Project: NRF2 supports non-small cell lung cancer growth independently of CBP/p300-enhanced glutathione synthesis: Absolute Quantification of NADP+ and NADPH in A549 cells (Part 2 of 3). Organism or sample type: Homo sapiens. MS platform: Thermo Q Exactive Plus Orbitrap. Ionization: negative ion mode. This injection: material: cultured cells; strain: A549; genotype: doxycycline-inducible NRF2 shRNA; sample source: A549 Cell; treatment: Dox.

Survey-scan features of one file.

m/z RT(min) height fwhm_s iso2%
170.119 0.43 2.4e6 2 -
463.013 0.43 6.3e6 4 3
511.329 0.43 2.8e6 3 -
545.016 0.44 3.2e6 3 5
141.017 0.44 6.4e8 3 -
60.017 0.44 5.7e6 6 -
175.043 0.47 8.7e6 2 -
134.048 0.48 4.0e6 3 -
356.104 0.49 3.6e6 3 3
61.018 0.49 3.0e6 4 -
328.985 0.50 2.1e6 8 -
263.013 0.50 9.4e6 16 -
181.010 0.51 1.1e7 18 -
60.017 0.51 5.7e6 2 -
567.286 0.52 2.4e6 2 -
485.283 0.53 1.4e7 2 5
345.016 0.53 1.1e7 15 -
222.099 0.53 6.5e6 5 -
70.340 0.53 2.3e6 2 -
99.007 0.53 2.0e6 12 -
427.019 0.53 1.3e7 11 -
656.998 0.53 1.2e7 10 -
509.022 0.53 9.3e6 10 -
492.991 0.53 7.6e6 11 -
141.022 0.53 5.0e6 11 -
850.025 0.53 2.2e6 6 -
292.011 0.53 2.2e6 12 -
780.002 0.53 2.1e6 7 -
142.020 0.54 4.5e7 19 -
130.088 0.54 8.0e6 1 -
60.017 0.54 6.5e6 2 -
61.018 0.54 2.0e6 1 -
283.264 0.55 7.0e6 2 -
456.018 0.55 3.1e6 10 -
60.018 0.55 5.4e6 2 -
141.017 0.56 9.9e8 12 -
305.023 0.56 4.0e8 10 2
223.020 0.56 3.2e8 11 1
715.039 0.56 5.3e7 6 5
291.008 0.56 3.0e7 13 -
